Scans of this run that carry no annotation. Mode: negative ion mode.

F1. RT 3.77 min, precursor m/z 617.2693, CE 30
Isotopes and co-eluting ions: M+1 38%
201.022; 30
617.272; 100

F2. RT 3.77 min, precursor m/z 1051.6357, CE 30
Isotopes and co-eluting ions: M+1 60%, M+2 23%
813.418; 2
813.446; 5
1051.639; 100

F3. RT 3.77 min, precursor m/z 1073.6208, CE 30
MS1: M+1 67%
541.191; 7
797.413; 11
1073.634; 100

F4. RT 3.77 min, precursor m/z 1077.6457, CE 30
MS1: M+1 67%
821.412; 11
1077.658; 100

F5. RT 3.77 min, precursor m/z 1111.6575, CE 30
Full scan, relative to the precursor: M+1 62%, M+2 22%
795.405; 2
797.428; 7
1051.647; 100
1051.717; 3

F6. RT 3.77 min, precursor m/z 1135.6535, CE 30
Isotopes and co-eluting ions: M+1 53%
61.989; 2
1051.604; 21
1075.598; 17
1075.628; 72
1075.657; 100

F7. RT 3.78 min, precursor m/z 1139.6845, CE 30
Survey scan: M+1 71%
1079.664; 100
1079.692; 51

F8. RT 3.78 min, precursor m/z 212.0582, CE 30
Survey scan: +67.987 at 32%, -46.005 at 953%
79.961; 58
93.974; 16
152.037; 100
212.060; 94

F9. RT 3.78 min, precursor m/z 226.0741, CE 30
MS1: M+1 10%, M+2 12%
59.014; 98
79.957; 38
106.980; 3
152.038; 100

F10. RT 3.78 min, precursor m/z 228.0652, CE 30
59.015; 45
60.992; 26
61.019; 4
79.957; 100
81.955; 16
106.981; 37
136.007; 3
151.029; 5
152.034; 3
154.034; 25
166.058; 3

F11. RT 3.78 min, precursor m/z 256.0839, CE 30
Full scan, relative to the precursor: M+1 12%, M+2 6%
59.014; 84
78.986; 5
79.958; 8
80.965; 32
136.990; 9
182.048; 100

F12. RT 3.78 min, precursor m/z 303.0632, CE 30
59.016; 31
100.002; 16
102.019; 16
111.057; 34
140.993; 29
141.008; 77
161.014; 31
197.060; 74
239.064; 100

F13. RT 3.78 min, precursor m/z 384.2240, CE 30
59.014; 12
131.082; 8
156.981; 6
173.013; 24
173.107; 8
210.112; 4
217.003; 100
217.028; 4
342.200; 5
384.223; 5

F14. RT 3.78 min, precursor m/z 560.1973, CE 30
59.015; 11
136.992; 6
152.040; 57
226.076; 100

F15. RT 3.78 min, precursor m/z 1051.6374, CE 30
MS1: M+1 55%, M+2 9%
541.171; 58
559.196; 25
653.376; 20
795.407; 76
797.398; 43
797.426; 100
813.425; 33
815.413; 22

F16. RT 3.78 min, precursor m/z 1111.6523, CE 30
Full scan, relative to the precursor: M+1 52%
1051.645; 100
1051.723; 3

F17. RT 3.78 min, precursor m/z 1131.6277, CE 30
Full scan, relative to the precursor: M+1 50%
795.417; 8
1051.640; 14
1051.672; 5
1051.693; 7
1071.608; 100
1071.636; 34
1071.707; 9

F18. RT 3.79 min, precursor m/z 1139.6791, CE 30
106.980; 4
1071.628; 2
1079.630; 7
1079.673; 100
1079.718; 6

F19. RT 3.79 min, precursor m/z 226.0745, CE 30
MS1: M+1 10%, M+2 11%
59.014; 95
79.957; 40
106.981; 3
152.038; 100

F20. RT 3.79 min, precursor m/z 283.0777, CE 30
59.014; 100
61.988; 59
152.036; 16
157.037; 25
201.020; 37
201.036; 12

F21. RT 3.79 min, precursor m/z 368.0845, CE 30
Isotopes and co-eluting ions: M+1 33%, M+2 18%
59.014; 33
157.034; 13
201.024; 100

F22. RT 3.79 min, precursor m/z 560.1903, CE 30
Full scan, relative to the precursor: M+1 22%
152.038; 61
226.072; 100

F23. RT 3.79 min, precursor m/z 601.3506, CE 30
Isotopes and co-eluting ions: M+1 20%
266.983; 7
513.275; 6
513.319; 10
539.335; 4
557.315; 8
557.336; 21
557.368; 6
571.339; 4
571.365; 10
601.356; 100

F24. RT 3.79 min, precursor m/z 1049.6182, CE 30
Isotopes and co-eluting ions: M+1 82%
541.179; 5
559.196; 4
793.384; 4
795.387; 7
795.415; 10
813.400; 12
1049.630; 100

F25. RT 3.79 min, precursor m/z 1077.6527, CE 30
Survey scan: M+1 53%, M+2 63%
797.414; 5
1077.657; 100

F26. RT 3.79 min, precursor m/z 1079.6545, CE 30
1079.639; 5
1079.674; 100
1079.706; 38
1079.786; 32

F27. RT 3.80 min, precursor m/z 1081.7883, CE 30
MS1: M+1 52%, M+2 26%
1081.632; 1
1081.655; 4
1081.805; 100

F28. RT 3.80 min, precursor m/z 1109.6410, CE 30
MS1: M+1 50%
1049.624; 100

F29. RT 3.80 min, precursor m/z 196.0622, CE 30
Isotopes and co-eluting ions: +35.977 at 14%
80.964; 61
97.026; 100

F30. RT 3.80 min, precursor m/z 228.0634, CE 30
59.014; 49
60.017; 2
60.992; 25
61.019; 3
79.957; 100
81.954; 27
106.980; 24
136.003; 2
136.008; 3
152.038; 3
154.036; 50
166.053; 6

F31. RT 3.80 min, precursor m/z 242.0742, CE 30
61.988; 100

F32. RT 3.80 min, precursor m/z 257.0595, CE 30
59.014; 93
60.020; 4
79.957; 54
80.966; 64
94.029; 58
137.998; 39
182.049; 52
183.049; 100
230.052; 17

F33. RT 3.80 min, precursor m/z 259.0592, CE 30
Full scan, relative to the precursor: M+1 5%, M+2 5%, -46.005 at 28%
59.015; 4
61.990; 100
96.965; 60
136.988; 18
138.973; 13
197.065; 16
198.986; 32

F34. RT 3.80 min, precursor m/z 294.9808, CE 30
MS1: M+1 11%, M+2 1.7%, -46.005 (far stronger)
59.014; 16
79.962; 57
136.988; 100
136.998; 50

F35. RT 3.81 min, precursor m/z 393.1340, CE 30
59.015; 25
152.039; 100

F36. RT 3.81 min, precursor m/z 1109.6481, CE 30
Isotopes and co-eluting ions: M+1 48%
559.184; 3
787.385; 2
1049.573; 5
1049.625; 100

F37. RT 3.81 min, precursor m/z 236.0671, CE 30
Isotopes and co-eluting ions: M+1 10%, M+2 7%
61.988; 100

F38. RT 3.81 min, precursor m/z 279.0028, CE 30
61.987; 89
78.988; 100
80.961; 17

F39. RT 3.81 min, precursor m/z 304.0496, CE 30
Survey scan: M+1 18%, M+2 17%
59.013; 30
61.990; 5
63.965; 6
78.987; 24
80.965; 3
101.060; 17
106.977; 13
136.991; 100
161.018; 4

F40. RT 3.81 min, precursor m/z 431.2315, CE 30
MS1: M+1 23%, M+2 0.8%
59.015; 7
74.022; 11
114.054; 94
174.058; 12
184.109; 36
186.127; 60
228.103; 100
343.204; 82
357.211; 50
387.228; 52
431.226; 18

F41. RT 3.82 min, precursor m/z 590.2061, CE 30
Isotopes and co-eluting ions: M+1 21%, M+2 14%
136.988; 4
152.037; 10
152.046; 5
182.048; 17
226.079; 36
256.083; 100
503.279; 21

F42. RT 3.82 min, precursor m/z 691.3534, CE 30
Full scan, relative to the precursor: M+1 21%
152.993; 5
417.162; 7
437.264; 43
437.294; 6
524.300; 100

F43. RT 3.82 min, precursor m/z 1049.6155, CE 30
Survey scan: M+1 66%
541.171; 3
769.391; 7
793.371; 6
795.410; 1
797.430; 11
813.397; 6
1049.624; 100

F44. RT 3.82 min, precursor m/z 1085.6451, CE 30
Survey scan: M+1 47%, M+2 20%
1025.629; 100

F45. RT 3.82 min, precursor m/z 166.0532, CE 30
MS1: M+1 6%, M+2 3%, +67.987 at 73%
79.957; 100
121.030; 3

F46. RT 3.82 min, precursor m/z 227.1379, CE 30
59.014; 100
60.018; 26
71.015; 4
79.958; 57
80.956; 3
107.989; 3
152.035; 44
153.041; 71
200.051; 3

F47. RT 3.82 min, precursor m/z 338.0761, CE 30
59.016; 16
61.988; 4
80.966; 55
136.992; 69
141.014; 5
153.101; 6
162.955; 17
248.983; 100

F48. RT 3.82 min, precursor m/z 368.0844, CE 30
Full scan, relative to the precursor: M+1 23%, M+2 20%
59.014; 30
157.033; 8
201.025; 100

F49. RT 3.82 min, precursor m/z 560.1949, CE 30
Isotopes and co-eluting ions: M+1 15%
59.014; 8
152.035; 48
226.076; 100

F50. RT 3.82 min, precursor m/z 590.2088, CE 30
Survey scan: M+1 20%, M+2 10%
136.991; 2
152.038; 35
182.049; 46
226.066; 10
226.081; 13
256.083; 100

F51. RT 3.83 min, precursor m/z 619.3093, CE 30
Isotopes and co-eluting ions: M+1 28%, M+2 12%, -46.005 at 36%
106.975; 1
187.083; 4
284.960; 2
531.258; 4
575.252; 4
575.280; 54
617.390; 4
619.308; 100

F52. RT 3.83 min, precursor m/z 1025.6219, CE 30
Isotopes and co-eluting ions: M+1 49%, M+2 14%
397.131; 1
541.170; 2
559.181; 3
647.280; 1
647.321; 3
769.348; 1
769.379; 4
787.390; 3
797.410; 6
815.412; 2
815.432; 1
1022.342; 2
1025.633; 100

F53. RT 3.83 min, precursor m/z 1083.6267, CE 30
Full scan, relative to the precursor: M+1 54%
769.388; 15
813.440; 9
1023.509; 4
1023.542; 9
1023.594; 84
1023.623; 100
1023.678; 2
1023.749; 5
1025.599; 13
1025.636; 2

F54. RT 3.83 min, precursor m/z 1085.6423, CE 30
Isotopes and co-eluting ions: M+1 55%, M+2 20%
769.378; 3
815.432; 3
1023.620; 2
1025.623; 100

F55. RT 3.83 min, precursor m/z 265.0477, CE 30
59.013; 20
79.960; 9
80.965; 5
96.047; 5
96.958; 70
98.024; 5
106.982; 40
124.005; 14
157.060; 13
265.049; 100

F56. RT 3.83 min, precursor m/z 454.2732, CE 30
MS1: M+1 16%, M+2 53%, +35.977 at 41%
454.284; 100

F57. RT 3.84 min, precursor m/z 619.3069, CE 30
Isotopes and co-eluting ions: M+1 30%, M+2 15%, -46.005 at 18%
284.958; 1
284.989; 1
435.241; 2
435.257; 1
531.262; 3
575.203; 2
575.284; 39
619.311; 100

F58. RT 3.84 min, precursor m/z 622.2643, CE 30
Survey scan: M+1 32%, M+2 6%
295.979; 27
562.250; 10
575.272; 10
578.239; 30
622.264; 100

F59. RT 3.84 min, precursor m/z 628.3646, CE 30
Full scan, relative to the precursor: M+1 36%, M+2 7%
300.160; 1
383.226; 1
598.352; 18
610.346; 1
628.366; 100

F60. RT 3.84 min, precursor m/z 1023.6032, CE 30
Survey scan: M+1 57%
541.177; 3
541.200; 1
559.147; 2
559.195; 3
598.378; 1
628.356; 3
628.386; 3
769.377; 3
769.393; 6
795.393; 4
1023.613; 100

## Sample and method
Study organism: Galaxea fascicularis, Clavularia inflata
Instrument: ABI Sciex 6600 TripleTOF
Method: HILIC, negative mode
Time: 72 h
Material: whole coral holobiont
Treatment: heat stress (33 °C)
Run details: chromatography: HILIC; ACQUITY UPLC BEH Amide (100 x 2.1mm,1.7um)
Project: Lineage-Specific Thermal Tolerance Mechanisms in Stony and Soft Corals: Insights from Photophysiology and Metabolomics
